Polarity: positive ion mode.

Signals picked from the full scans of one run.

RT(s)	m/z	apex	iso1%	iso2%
198	112.017	1.6e1	-	-
198	169.973	1.3e1	-	-
200	128.953	6.3e1	-	-
201	158.003	1.3e1	-	-
202	111.019	3.2e1	-	-
203	114.969	1.9e1	-	-
203	149.947	1.4e1	-	-
204	143.957	1.6e1	-	-
204	100.508	1.5e1	-	-
205	111.984	2.5e1	-	-
205	112.955	1.7e1	-	-
207	186.956	4.3e1	-	-
208	171.992	1.1e1	-	-
211	115.965	2.0e1	-	-
211	627.157	2.0e1	-	-
211	159.963	1.7e1	-	-
212	114.974	1.7e1	-	-
212	117.935	1.1e1	-	-
213	143.960	1.1e1	-	-
213	334.034	6.7e1	-	-
213	117.091	4.8e1	-	-
213	127.074	4.0e1	-	-
213	163.100	2.6e1	-	-
213	363.099	1.6e1	-	-
215	147.043	1.2e1	-	-
215	139.988	1.2e1	-	-
216	436.177	3.8e1	-	-
216	128.950	5.1e1	-	-
216	114.970	1.7e1	-	-
217	130.159	2.0e1	-	-
218	501.105	1.0e1	-	-
218	128.953	5.9e1	-	-
219	112.957	1.6e1	-	-
219	436.169	2.9e1	35	-
220	110.012	1.3e1	-	-
221	159.960	1.0e1	-	-
222	773.201	4.4e1	-	-
222	147.044	2.3e1	-	-
223	221.077	2.0e1	-	-
224	110.017	1.3e1	-	-
225	111.984	1.4e1	-	-
225	111.019	3.7e1	-	-
225	114.973	1.6e1	-	-
225	100.505	1.0e1	-	-
226	186.958	3.9e1	-	-
226	112.016	1.2e1	-	-
227	681.070	4.9e1	-	-
228	1162.297	4.4e1	46	-
228	675.093	2.8e1	-	-
228	924.137	1.6e1	163	-
228	925.105	1.5e1	-	-
228	1796.376	1.2e1	-	-
228	608.110	6.4e1	57	-
228	681.059	5.2e1	-	-
228	597.151	4.8e1	-	-
228	1217.203	2.2e1	-	-
228	619.088	1.9e1	-	-
228	114.968	1.2e1	-	-
229	680.066	6.4e1	-	-
229	598.145	2.1e1	-	-
229	609.103	2.6e1	-	-
229	318.037	2.4e1	-	-
230	607.597	5.3e1	-	-
230	676.083	1.9e1	-	-
230	111.986	1.7e1	-	-
230	117.934	1.0e1	-	-
231	111.018	2.5e1	-	-
231	143.963	1.5e1	-	-
232	100.506	1.2e1	-	-
232	112.956	1.4e1	-	-
232	156.964	1.2e1	-	-
233	112.014	1.7e1	-	-
233	145.932	1.5e1	-	-
233	111.021	3.4e1	-	-
233	341.140	2.8e1	-	-
233	158.005	1.2e1	-	-
235	547.053	1.5e1	-	-
235	667.090	6.6e1	-	-
235	333.041	3.7e1	-	-
235	710.076	2.4e1	-	-
235	1280.250	1.2e1	-	-
236	447.094	5.5e1	-	-
236	634.148	4.6e1	-	-
236	664.572	2.5e1	-	-
236	754.071	2.3e1	-	-
236	515.138	5.1e1	-	-
236	545.037	4.1e1	-	-
236	332.534	1.7e1	-	-
238	141.961	4.9e1	-	-
238	757.220	4.0e1	-	-
238	112.015	1.5e1	-	-
238	177.052	1.1e1	-	-
238	727.208	4.0e1	-	-
238	114.973	1.4e1	-	-
239	291.172	2.9e1	-	-
239	110.017	1.3e1	-	-
240	145.930	1.8e1	-	-
240	115.966	1.3e1	-	-
240	355.067	5.4e1	-	-
240	186.957	5.0e1	-	-
240	111.983	1.8e1	-	-
240	100.508	1.8e1	-	-
240	112.959	1.8e1	-	-
242	114.971	1.3e1	-	-
242	141.959	4.6e1	-	-
242	353.046	2.2e1	-	-
242	112.018	1.3e1	-	-
243	330.552	4.4e1	-	-
243	117.957	1.2e1	-	-
244	664.068	6.3e1	-	-
244	619.073	5.4e1	-	-
244	665.080	5.1e1	-	-
244	591.605	3.4e1	-	-
244	1151.289	2.9e1	-	-
244	708.063	2.1e1	-	-
244	666.075	1.4e1	-	-
244	310.038	2.3e1	-	-
244	1187.257	1.3e1	-	-
245	1129.299	4.6e1	84	-
245	434.017	6.2e1	-	-
245	1295.207	4.4e1	-	-
245	732.062	3.3e1	-	-
246	331.549	1.4e1	-	-
247	431.098	6.2e1	-	-
248	471.091	4.1e1	-	-
248	465.103	1.6e1	-	-
248	156.973	1.1e1	-	-
249	452.057	2.0e1	-	-
249	112.013	1.2e1	-	-
250	112.017	1.8e1	-	-
250	552.137	1.0e1	-	-
251	303.147	3.5e1	-	-
251	145.928	1.7e1	-	-
251	111.984	1.8e1	-	-
253	114.972	2.1e1	-	-
253	112.959	1.3e1	-	-
253	154.990	1.3e1	-	-
254	493.135	5.7e1	-	-
254	655.174	6.3e1	-	-
256	110.013	1.7e1	-	-
256	171.997	1.4e1	-	-
257	649.582	2.1e1	-	-
257	738.079	1.7e1	-	-
257	1211.305	5.6e1	-	-
257	597.896	4.6e1	-	-
257	694.101	2.0e1	-	-
257	654.085	1.4e1	-	-
257	689.096	1.4e1	-	-
257	325.543	1.3e1	-	-
258	633.129	2.6e1	-	-
259	114.076	1.1e1	-	-
260	111.982	2.3e1	-	-
260	154.996	1.6e1	-	-
261	111.019	4.4e1	-	-
261	611.174	1.9e1	-	-
261	110.020	1.4e1	-	-
261	115.962	1.2e1	-	-
262	186.957	4.7e1	-	-
262	145.927	1.7e1	-	-
262	114.968	1.4e1	-	-
263	169.977	2.2e1	-	-
263	156.970	1.2e1	-	-
263	179.069	6.3e1	-	-
263	566.151	4.7e1	-	-
263	105.033	2.3e1	-	-
263	427.025	1.7e1	-	-
263	171.990	1.2e1	-	-
264	112.015	1.8e1	-	-
265	623.126	6.7e1	-	-
265	625.772	4.4e1	-	-
265	809.193	2.3e1	-	-
265	651.627	3.1e1	-	-
265	340.051	3.1e1	-	-
265	786.199	1.7e1	-	-
265	843.129	1.6e1	-	-
265	1300.281	1.3e1	-	-
265	684.112	1.0e1	-	-
266	1271.319	2.7e1	-	-
266	1465.294	2.4e1	-	-
266	785.192	1.8e1	-	-
266	341.050	1.6e1	-	-
267	579.176	4.8e1	-	-
267	169.977	1.1e1	-	-
267	536.155	6.7e1	-	-
267	577.149	1.2e1	-	-
268	171.995	1.4e1	-	-
269	143.954	1.4e1	-	-
269	115.962	1.8e1	-	-
269	145.932	1.7e1	-	-
271	169.982	1.3e1	-	-
271	111.983	2.8e1	-	-
272	699.136	3.9e1	-	-
272	668.127	2.7e1	37	-
272	112.957	2.6e1	-	-
272	705.112	2.4e1	-	-
272	1366.275	2.0e1	-	-
272	577.152	1.6e1	-	-
272	596.175	5.1e1	-	-
272	701.124	2.7e1	-	-
273	171.990	1.3e1	-	-
274	565.156	1.6e1	-	-
274	755.169	3.2e1	-	-
275	810.127	3.9e1	-	-
275	609.182	2.6e1	-	-
275	406.054	1.6e1	-	-
276	158.004	1.4e1	-	-
277	163.130	2.0e1	-	-
277	115.967	1.8e1	-	-
278	143.959	1.6e1	-	-
279	668.152	5.8e1	-	-
279	358.139	5.4e1	-	-
279	331.084	4.7e1	-	-
279	521.198	2.8e1	-	-
279	137.061	2.5e1	-	-
279	437.994	1.6e1	-	-
279	766.099	1.5e1	-	-
280	763.105	4.5e1	61	43
281	788.199	3.0e1	-	-
281	621.195	1.6e1	-	-
281	186.958	4.7e1	-	-
282	100.511	1.8e1	-	-
282	114.969	1.6e1	-	-
284	111.984	2.9e1	-	-
285	145.932	2.4e1	-	-
285	655.175	2.4e1	-	-
286	115.965	2.0e1	-	-
286	156.965	1.5e1	-	-
286	481.117	1.4e1	-	-
286	159.964	1.4e1	-	-
286	139.988	1.3e1	-	-
287	117.937	1.4e1	-	-
288	625.184	2.4e1	38	-
288	100.510	1.1e1	-	-
288	112.958	1.8e1	-	-
289	145.926	1.5e1	-	-
290	117.939	1.7e1	-	-
290	171.989	1.2e1	-	-
290	115.962	2.1e1	-	-
291	805.212	3.6e1	-	-
291	428.065	3.2e1	-	-
291	854.129	5.4e1	-	-
291	678.086	2.7e1	-	-
291	856.140	2.3e1	-	-
292	112.957	1.5e1	-	-
292	493.130	2.0e1	-	-
293	1595.342	3.8e1	37	-
293	1594.305	2.4e1	-	-
293	414.061	2.2e1	-	-
293	413.068	3.3e1	-	-
294	385.123	2.5e1	-	-
294	509.134	3.2e1	-	-
294	158.001	1.4e1	-	-
295	100.509	1.4e1	-	-
295	117.960	1.0e1	-	-
296	595.156	1.5e1	-	-
296	115.966	1.8e1	-	-
296	177.050	1.3e1	-	-
297	171.992	1.4e1	-	-
297	515.151	4.6e1	-	-
297	577.149	1.5e1	-	-
298	581.157	2.4e1	-	-
298	567.171	2.5e1	-	-
298	877.174	1.5e1	-	-
298	846.170	1.2e1	-	-
299	182.189	3.9e1	-	-
299	112.016	2.6e1	-	-
299	347.081	6.0e1	-	-
299	141.960	5.8e1	-	-
299	159.964	1.5e1	-	-
301	438.107	2.9e1	-	-
301	100.506	1.6e1	-	-
301	189.094	1.6e1	-	-
303	610.195	2.6e1	-	-
303	569.813	2.0e1	-	-
304	115.966	2.0e1	-	-
304	114.969	1.9e1	-	-
304	169.977	1.6e1	-	-
304	117.939	1.3e1	-	-
305	347.078	5.6e1	-	-
305	509.134	4.8e1	-	-
306	186.957	5.0e1	-	-
307	351.069	2.6e1	-	-
307	100.510	1.7e1	-	-
308	595.158	3.6e1	-	-
308	112.018	2.5e1	-	-
308	570.184	2.2e1	-	-
309	788.212	1.6e1	-	-
309	772.220	6.5e1	-	-
309	801.220	6.3e1	-	-
309	802.246	2.6e1	-	-
309	115.965	2.5e1	-	-
309	111.984	2.4e1	-	-
309	139.986	1.9e1	-	-
310	639.185	6.0e1	-	-
311	799.169	4.8e1	-	-
311	117.960	1.1e1	-	-
313	114.975	1.4e1	-	-
313	169.974	2.1e1	-	-
313	112.968	1.6e1	-	-
315	186.956	4.9e1	-	-
316	891.178	5.1e1	-	-
316	100.506	1.4e1	-	-
317	156.964	1.2e1	-	-
318	590.083	3.1e1	-	-
318	605.086	2.1e1	-	-
318	634.058	1.7e1	-	-
318	792.115	1.3e1	-	-
318	114.075	1.0e1	-	-
318	1007.248	2.9e1	-	-
319	525.127	3.8e1	-	-
319	955.243	2.4e1	-	-
319	507.108	1.9e1	-	-
319	171.993	1.1e1	-	-
320	186.958	4.4e1	-	-
320	159.962	1.1e1	-	-
321	393.183	1.4e1	-	-
321	117.959	1.2e1	-	-
321	115.963	1.7e1	-	-
321	182.985	1.4e1	-	-
322	145.934	2.1e1	-	-
322	143.959	1.5e1	-	-
322	469.054	1.3e1	-	-
323	815.205	1.2e1	-	-
323	112.959	2.2e1	-	-
323	156.969	1.5e1	-	-
324	111.984	3.0e1	-	-
325	186.955	5.2e1	-	-
325	114.073	1.1e1	-	-
326	141.958	5.4e1	-	-
326	159.972	1.8e1	-	-
329	171.990	1.7e1	-	-
329	186.959	5.5e1	-	-
330	111.982	2.1e1	-	-
330	833.232	2.1e1	-	-
330	184.978	1.1e1	-	-
331	771.206	2.0e1	-	-
331	746.197	1.8e1	-	-
332	100.508	1.9e1	-	-
332	754.248	4.0e1	-	-
333	715.194	1.3e1	-	-
333	139.983	1.2e1	-	-
334	110.018	2.5e1	-	-
334	143.952	1.3e1	-	-
334	139.992	1.9e1	-	-
335	145.928	1.3e1	-	-
335	117.935	1.2e1	-	-
335	111.984	2.9e1	-	-
335	145.937	1.8e1	-	-
335	112.954	1.8e1	-	-
336	182.989	1.7e1	-	-
337	186.958	6.1e1	-	-
338	112.013	3.1e1	-	-
338	660.183	2.6e1	-	-
338	236.945	1.4e1	-	-
338	114.975	1.4e1	-	-
339	128.951	6.6e1	-	-
339	142.963	1.0e1	-	-
340	156.972	1.9e1	-	-
341	141.960	6.2e1	-	-
341	567.175	3.3e1	-	-
342	139.987	1.2e1	-	-
342	126.956	1.0e1	-	-
343	111.981	3.0e1	-	-
343	171.995	1.5e1	-	-
343	143.960	1.6e1	-	-
344	771.222	2.0e1	-	-
345	169.980	2.4e1	-	-
346	171.993	2.5e1	-	-
346	111.986	2.4e1	-	-
346	772.207	1.3e1	-	-
346	149.951	1.2e1	-	-
348	156.965	1.6e1	-	-
348	100.012	1.0e1	-	-
348	186.956	6.7e1	-	-
348	579.131	6.0e1	36	-
348	581.155	1.1e1	-	-
350	117.933	1.0e1	-	-
350	186.959	6.0e1	-	-
350	110.015	2.2e1	-	-
351	156.970	1.2e1	-	-
353	158.002	1.6e1	-	-
353	100.509	2.2e1	-	-
354	141.961	5.8e1	-	-
354	114.969	1.9e1	-	-
354	121.032	1.4e1	-	-
355	139.984	1.4e1	-	-
355	149.950	1.2e1	-	-
355	358.146	1.5e1	-	-
357	141.957	6.2e1	-	-
357	112.961	1.9e1	-	-
358	114.974	1.7e1	-	-
359	110.018	2.2e1	-	-
359	182.974	1.9e1	-	-
359	145.930	2.0e1	-	-
359	154.992	1.5e1	-	-
359	1464.237	1.4e1	-	-
360	111.985	3.7e1	-	-
360	241.883	1.7e1	-	-
362	186.956	6.2e1	-	-
363	115.964	2.9e1	-	-
